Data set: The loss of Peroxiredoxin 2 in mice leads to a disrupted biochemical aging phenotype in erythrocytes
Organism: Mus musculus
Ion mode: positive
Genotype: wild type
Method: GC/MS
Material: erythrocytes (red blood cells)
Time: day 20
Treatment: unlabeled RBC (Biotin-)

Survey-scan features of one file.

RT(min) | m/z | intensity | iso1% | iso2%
9.29 | 56.2 | 6.8e4 | - | -
9.29 | 114.9 | 5.9e4 | - | -
9.30 | 105.1 | 2.8e5 | - | -
9.30 | 57.2 | 2.7e5 | - | -
9.30 | 133.1 | 2.5e5 | - | -
9.30 | 78.1 | 2.1e5 | - | -
9.30 | 71.1 | 1.8e5 | - | -
9.30 | 55.1 | 1.7e5 | - | -
9.30 | 89.8 | 1.7e5 | - | -
9.30 | 65.1 | 1.5e5 | - | -
9.30 | 104.1 | 1.4e5 | - | -
9.30 | 79.1 | 1.1e5 | - | -
9.30 | 69.1 | 1.0e5 | - | -
9.30 | 217.3 | 8.9e4 | - | -
9.30 | 117.1 | 8.7e4 | - | -
9.30 | 131.2 | 8.4e4 | - | -
9.30 | 134.1 | 7.4e4 | - | -
9.30 | 51.1 | 6.6e4 | - | -
9.30 | 70.0 | 6.4e4 | - | -
9.30 | 103.3 | 8.8e4 | - | -
9.30 | 106.1 | 6.8e4 | - | -
9.31 | 206.5 | 2.1e5 | - | -
9.31 | 208.1 | 1.4e5 | - | -
9.32 | 73.3 | 1.6e5 | - | -
9.32 | 74.7 | 9.7e4 | - | -
9.35 | 205.1 | 1.2e5 | - | -
9.35 | 75.9 | 8.8e4 | - | -
9.35 | 71.3 | 7.1e4 | - | -
9.35 | 165.1 | 3.0e5 | - | -
9.35 | 145.1 | 2.4e5 | - | -
9.35 | 261.3 | 2.1e5 | 28 | -
9.35 | 189.2 | 1.9e5 | - | -
9.35 | 72.1 | 1.9e5 | - | -
9.35 | 203.2 | 1.4e5 | - | -
9.35 | 55.1 | 1.4e5 | - | -
9.35 | 91.1 | 1.1e5 | - | -
9.35 | 274.4 | 1.1e5 | - | -
9.35 | 131.1 | 1.1e5 | - | -
9.35 | 105.1 | 1.1e5 | 14 | 24
9.35 | 191.1 | 1.0e5 | - | -
9.35 | 219.3 | 9.2e4 | - | -
9.35 | 161.1 | 9.0e4 | - | -
9.35 | 281.2 | 8.5e4 | 32 | -
9.35 | 117.1 | 8.2e4 | - | -
9.35 | 289.8 | 7.8e4 | - | -
9.35 | 163.0 | 7.7e4 | - | -
9.35 | 129.0 | 7.6e4 | - | -
9.35 | 114.6 | 7.4e4 | - | -
9.35 | 130.2 | 6.7e4 | - | -
9.35 | 103.1 | 6.5e4 | - | -
9.35 | 119.0 | 6.3e4 | - | -
9.35 | 142.9 | 6.0e4 | - | -
9.35 | 276.1 | 2.6e5 | - | -
9.35 | 275.0 | 1.6e5 | - | -
9.35 | 128.1 | 1.2e5 | - | -
9.35 | 148.2 | 1.0e5 | - | -
9.35 | 179.1 | 1.0e5 | - | -
9.35 | 149.2 | 1.0e5 | - | -
9.35 | 204.1 | 9.8e4 | - | -
9.35 | 115.1 | 7.9e4 | - | -
9.35 | 290.8 | 6.5e4 | - | -
9.35 | 217.2 | 6.2e4 | - | -
9.35 | 190.2 | 6.2e4 | - | -
9.36 | 205.9 | 8.7e4 | - | -
9.38 | 146.7 | 1.5e5 | - | -
9.38 | 66.1 | 6.0e4 | - | -
9.40 | 74.6 | 1.1e5 | - | -
9.42 | 156.1 | 2.2e5 | 11 | 13
9.42 | 84.2 | 2.1e5 | - | -
9.42 | 83.7 | 1.2e5 | - | -
9.42 | 230.2 | 9.9e4 | - | -
9.42 | 74.1 | 8.4e4 | - | -
9.42 | 59.1 | 6.4e4 | - | -
9.42 | 155.4 | 6.0e4 | - | -
9.42 | 128.4 | 6.7e4 | - | -
9.46 | 74.7 | 1.2e5 | - | -
9.46 | 133.2 | 9.4e4 | 17 | -
9.46 | 96.0 | 7.9e4 | - | -
9.46 | 260.2 | 2.3e5 | 26 | 11
9.46 | 217.2 | 1.6e5 | - | -
9.46 | 128.1 | 1.5e5 | - | -
9.46 | 74.1 | 8.0e4 | - | -
9.46 | 128.9 | 7.6e4 | - | -
9.47 | 281.1 | 8.2e4 | - | -
9.48 | 69.1 | 6.3e4 | - | -
9.48 | 131.1 | 6.2e4 | 15 | -
9.50 | 298.6 | 6.3e4 | - | -
9.50 | 191.0 | 7.0e4 | - | -
9.51 | 76.2 | 8.1e4 | - | -
9.52 | 95.8 | 6.0e4 | - | -
9.55 | 190.2 | 9.2e4 | - | -
9.55 | 206.4 | 8.5e4 | - | -
9.56 | 202.0 | 1.6e5 | - | -
9.56 | 76.1 | 1.2e5 | - | -
9.56 | 304.2 | 1.0e5 | 22 | 30
9.56 | 189.2 | 7.2e4 | - | -
9.56 | 211.1 | 2.5e5 | - | -
9.56 | 188.2 | 2.3e5 | - | -
9.56 | 217.1 | 1.8e5 | - | -
9.56 | 139.1 | 1.8e5 | - | -
9.56 | 130.9 | 1.7e5 | - | -
9.56 | 200.2 | 1.5e5 | - | -
9.56 | 145.5 | 1.4e5 | - | -
9.56 | 100.1 | 1.4e5 | - | -
9.56 | 113.1 | 1.3e5 | - | -
9.56 | 218.2 | 1.3e5 | 19 | 15
9.56 | 215.4 | 1.2e5 | - | -
9.56 | 345.2 | 1.2e5 | - | -
9.56 | 129.1 | 1.1e5 | - | -
9.56 | 230.2 | 9.8e4 | 20 | -
9.56 | 114.0 | 9.6e4 | - | -
9.56 | 329.4 | 8.2e4 | - | -
9.56 | 71.3 | 8.1e4 | - | -
9.56 | 212.2 | 6.8e4 | - | -
9.56 | 112.1 | 6.7e4 | - | -
9.56 | 117.0 | 6.6e4 | - | -
9.56 | 58.2 | 6.4e4 | - | -
9.56 | 221.2 | 6.0e4 | - | -
9.56 | 346.2 | 6.0e4 | - | -
9.57 | 155.1 | 2.8e5 | - | -
9.57 | 226.0 | 2.6e5 | - | -
9.57 | 133.1 | 2.2e5 | - | -
9.57 | 146.3 | 1.6e5 | - | -
9.57 | 130.1 | 1.6e5 | - | -
9.57 | 127.2 | 1.5e5 | - | -
9.57 | 131.3 | 1.4e5 | - | -
9.57 | 201.5 | 1.4e5 | - | -
9.57 | 59.1 | 1.4e5 | - | -
9.57 | 316.3 | 1.3e5 | - | -
9.57 | 132.2 | 1.1e5 | - | -
9.57 | 114.9 | 9.8e4 | - | -
9.57 | 344.2 | 9.1e4 | - | -
9.57 | 96.0 | 8.8e4 | - | -
9.57 | 224.8 | 8.4e4 | - | -
9.57 | 301.2 | 7.8e4 | - | -
9.57 | 154.2 | 6.2e4 | - | -
9.57 | 208.1 | 1.3e5 | - | -
9.59 | 98.0 | 6.5e4 | - | -
9.60 | 133.1 | 8.0e4 | - | -
9.60 | 69.0 | 6.7e4 | - | -
9.62 | 146.3 | 9.8e4 | - | -
9.64 | 209.1 | 7.8e4 | - | -
9.64 | 95.9 | 6.1e4 | - | -
9.65 | 146.2 | 9.4e4 | - | -
9.65 | 156.1 | 6.2e4 | - | -
9.66 | 72.3 | 9.3e4 | - | -
9.66 | 154.2 | 6.1e4 | - | -
9.68 | 206.6 | 1.7e5 | - | -
9.71 | 265.2 | 6.1e4 | - | -
9.72 | 144.0 | 2.8e5 | - | -
9.72 | 58.1 | 2.5e5 | - | -
9.72 | 115.1 | 2.4e5 | - | -
9.72 | 70.1 | 2.3e5 | - | -
9.72 | 105.0 | 2.0e5 | 9 | 29
9.72 | 286.5 | 1.4e5 | 24 | 7
9.72 | 68.1 | 1.3e5 | - | -
9.72 | 159.3 | 1.3e5 | - | -
9.72 | 93.0 | 1.3e5 | - | -
9.72 | 241.2 | 1.2e5 | - | -
9.72 | 126.2 | 1.2e5 | - | -
9.72 | 110.4 | 1.0e5 | - | -
9.72 | 226.7 | 1.0e5 | - | -
9.72 | 125.1 | 9.7e4 | - | -
9.72 | 90.1 | 9.2e4 | - | -
9.72 | 226.0 | 8.8e4 | - | -
9.72 | 242.2 | 8.7e4 | - | -
9.72 | 215.3 | 8.4e4 | 24 | -
9.72 | 66.1 | 8.3e4 | - | -
9.72 | 199.3 | 8.1e4 | - | -
9.72 | 121.1 | 8.1e4 | - | -
9.72 | 266.7 | 8.0e4 | - | -
9.72 | 91.0 | 7.0e4 | - | -
9.72 | 114.0 | 6.8e4 | - | -
9.72 | 188.2 | 5.9e4 | - | -
9.72 | 59.1 | 2.7e5 | - | -
9.72 | 99.1 | 2.4e5 | - | -
9.72 | 84.1 | 2.3e5 | - | -
9.72 | 54.2 | 2.3e5 | - | -
9.72 | 185.2 | 2.2e5 | - | -
9.72 | 53.2 | 2.2e5 | - | -
9.72 | 187.2 | 2.1e5 | - | -
9.72 | 268.4 | 2.0e5 | - | -
9.72 | 89.1 | 1.9e5 | - | -
9.72 | 111.2 | 1.8e5 | - | -
9.72 | 158.8 | 1.8e5 | 11 | 19
9.72 | 114.4 | 1.6e5 | - | -
9.72 | 85.2 | 1.6e5 | - | -
9.72 | 171.1 | 1.6e5 | - | -
9.72 | 60.0 | 1.5e5 | - | -
9.72 | 202.2 | 1.5e5 | 22 | -
9.72 | 286.1 | 1.4e5 | 24 | 5
9.72 | 257.3 | 1.3e5 | 24 | 13
9.72 | 267.4 | 1.3e5 | - | -
9.72 | 112.2 | 1.3e5 | - | -
9.72 | 82.3 | 1.2e5 | - | -
9.72 | 86.2 | 1.1e5 | - | -
9.72 | 96.0 | 1.1e5 | - | -
9.72 | 88.2 | 1.0e5 | - | -
9.72 | 186.3 | 9.2e4 | - | -
9.72 | 274.2 | 9.1e4 | - | -
